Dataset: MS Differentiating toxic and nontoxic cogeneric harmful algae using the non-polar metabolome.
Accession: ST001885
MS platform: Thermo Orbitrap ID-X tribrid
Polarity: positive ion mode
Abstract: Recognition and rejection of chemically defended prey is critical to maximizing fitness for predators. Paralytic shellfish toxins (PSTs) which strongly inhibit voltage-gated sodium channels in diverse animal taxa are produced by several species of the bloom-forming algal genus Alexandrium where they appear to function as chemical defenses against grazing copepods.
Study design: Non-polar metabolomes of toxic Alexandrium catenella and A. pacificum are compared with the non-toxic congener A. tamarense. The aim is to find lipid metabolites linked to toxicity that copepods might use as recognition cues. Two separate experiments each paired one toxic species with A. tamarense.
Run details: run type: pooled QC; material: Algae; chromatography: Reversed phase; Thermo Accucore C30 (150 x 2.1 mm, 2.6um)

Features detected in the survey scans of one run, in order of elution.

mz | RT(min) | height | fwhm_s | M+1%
896.770 | 11.75 | 1.9e6 | 3 | 66
968.770 | 11.75 | 1.7e6 | 3 | -
851.790 | 11.75 | 1.6e6 | 4 | -
772.573 | 11.75 | 1.4e6 | 2 | 53
786.588 | 11.75 | 1.1e6 | 2 | 52
886.692 | 11.75 | 1.1e6 | 3 | 58
846.755 | 11.75 | 9.4e5 | 3 | -
918.755 | 11.75 | 9.1e5 | 4 | -
940.739 | 11.75 | 8.4e5 | 4 | 72
750.559 | 11.75 | 8.3e5 | 119 | 61
872.604 | 11.75 | 7.6e5 | 3 | 51
764.574 | 11.75 | 7.5e5 | 4 | -
927.742 | 11.75 | 7.0e5 | 3 | 63
899.710 | 11.75 | 6.4e5 | 3 | 44
924.793 | 11.75 | 6.1e5 | 4 | -
853.726 | 11.75 | 5.9e5 | 3 | 54
914.724 | 11.75 | 5.9e5 | 4 | -
860.677 | 11.75 | 5.9e5 | 5 | 64
658.541 | 11.75 | 5.9e5 | 2 | 42
879.821 | 11.75 | 5.7e5 | 4 | -
226.952 | 11.75 | 2.3e6 | 7 | 5
430.914 | 11.75 | 2.0e6 | 7 | 10
566.889 | 11.75 | 1.4e6 | 7 | 7
498.901 | 11.75 | 1.4e6 | 7 | 9
702.864 | 11.75 | 1.3e6 | 7 | 10
634.876 | 11.75 | 1.1e6 | 7 | 14
770.851 | 11.75 | 1.1e6 | 7 | 15
906.826 | 11.75 | 7.9e5 | 6 | 17
974.813 | 11.75 | 7.1e5 | 6 | 21
158.964 | 11.75 | 5.7e5 | 6 | -
1042.801 | 11.75 | 5.7e5 | 6 | 17
838.839 | 11.76 | 1.1e6 | 7 | 13
362.926 | 11.76 | 9.3e5 | 7 | 7
800.604 | 11.87 | 9.8e5 | 6 | 54
814.619 | 11.87 | 5.6e5 | 6 | -
772.572 | 11.94 | 5.6e5 | 3 | 57
